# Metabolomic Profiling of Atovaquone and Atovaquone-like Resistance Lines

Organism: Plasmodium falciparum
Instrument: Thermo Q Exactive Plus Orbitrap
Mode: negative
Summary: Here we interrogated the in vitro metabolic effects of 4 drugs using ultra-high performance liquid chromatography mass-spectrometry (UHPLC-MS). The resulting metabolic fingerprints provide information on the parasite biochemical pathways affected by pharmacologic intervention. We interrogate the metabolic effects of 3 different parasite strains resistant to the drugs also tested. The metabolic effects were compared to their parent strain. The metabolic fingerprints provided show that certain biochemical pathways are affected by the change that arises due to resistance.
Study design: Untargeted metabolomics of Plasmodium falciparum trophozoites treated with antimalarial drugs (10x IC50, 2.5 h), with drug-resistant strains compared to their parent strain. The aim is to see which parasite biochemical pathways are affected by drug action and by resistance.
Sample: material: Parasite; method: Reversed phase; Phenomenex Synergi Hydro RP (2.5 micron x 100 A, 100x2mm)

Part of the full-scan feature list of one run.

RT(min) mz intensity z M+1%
18.80 283.239 1.4e5 - -
18.80 352.286 7.5e4 - -
18.80 388.245 7.5e4 - -
18.80 404.227 6.3e4 - -
18.81 293.164 1.5e5 - -
18.81 317.208 1.1e5 - -
18.81 387.323 6.5e4 - -
18.81 349.208 6.4e4 - -
18.81 396.295 5.1e4 - -
18.81 338.192 4.9e4 - -
18.81 295.161 4.6e4 - -
18.82 347.211 1.8e5 - -
18.82 415.354 9.1e4 - -
18.83 311.234 2.0e5 - -
18.83 281.187 1.2e5 - -
18.83 352.177 6.9e4 - -
18.83 583.433 6.3e4 - -
18.84 426.323 2.2e5 1 22
18.84 358.224 2.0e5 - -
18.84 388.232 1.3e5 - -
18.84 251.213 1.3e5 - -
18.84 393.240 1.2e5 - -
18.84 363.229 1.2e5 - -
18.84 293.187 1.2e5 - -
18.84 340.286 1.2e5 - -
18.84 342.192 1.0e5 - -
18.84 565.422 9.5e4 - -
18.84 316.232 8.1e4 - -
18.84 582.449 7.8e4 - -
18.84 428.338 7.8e4 - -
18.84 387.236 6.7e4 - -
18.84 382.308 6.3e4 - -
18.84 332.244 5.1e4 - -
18.84 355.232 4.8e4 - -
18.85 351.229 1.1e5 - -
18.85 288.174 8.2e4 - -
18.85 444.333 7.3e4 - -
18.85 412.307 6.3e4 - -
18.85 367.198 5.6e4 - -
18.85 386.291 5.4e4 - -
18.85 482.360 5.1e4 - -
18.85 551.406 4.6e4 - -
18.86 255.208 1.9e5 - -
18.86 270.207 1.6e5 - -
18.86 269.140 1.5e5 - -
18.86 372.275 1.2e5 - -
18.86 304.213 1.2e5 - -
18.86 322.202 1.1e5 - -
18.86 497.396 1.1e5 - -
18.86 369.980 1.0e5 - -
18.86 443.349 7.6e4 - -
18.86 513.391 7.4e4 - -
18.86 479.349 6.6e4 - -
18.86 406.279 5.7e4 - -
18.86 298.221 5.0e4 - -
18.86 361.227 4.9e4 - -
18.87 250.181 2.3e5 - -
18.87 338.198 1.5e5 - -
18.87 308.260 1.2e5 - -
18.87 348.218 1.1e5 - -
18.87 271.203 9.9e4 - -
18.87 427.986 8.6e4 - -
18.87 567.438 8.3e4 - -
18.87 305.023 7.3e4 - -
18.87 351.242 7.0e4 - -
18.87 368.208 7.0e4 - -
18.87 322.239 6.6e4 - -
18.87 500.371 5.5e4 - -
18.87 320.187 5.4e4 - -
18.87 382.296 5.3e4 - -
18.87 323.197 5.2e4 - -
18.87 271.174 5.1e4 - -
18.87 329.209 5.0e4 - -
18.87 428.302 4.9e4 - -
18.87 457.365 4.8e4 - -
18.87 281.176 4.8e4 - -
18.87 365.208 4.7e4 - -
18.88 252.197 2.7e5 1 17
18.88 298.166 2.2e5 - -
18.88 511.375 2.1e5 1 27
18.88 308.187 1.7e5 - -
18.88 291.185 1.6e5 - -
18.88 345.240 1.5e5 - -
18.88 445.187 1.3e5 - -
18.88 262.145 1.2e5 - -
18.88 526.386 1.1e5 1 37
18.88 266.153 1.1e5 - -
18.88 495.380 6.6e4 - -
18.88 338.270 6.3e4 - -
18.88 374.255 5.8e4 - -
18.88 450.235 5.8e4 - -
18.88 387.250 5.7e4 - -
18.88 522.391 5.7e4 - -
18.88 297.147 5.5e4 - -
18.88 552.401 5.4e4 - -
18.88 401.266 5.3e4 - -
18.88 267.171 5.1e4 - -
18.88 442.337 5.0e4 - -
18.88 389.266 4.9e4 - -
18.88 370.235 4.9e4 - -
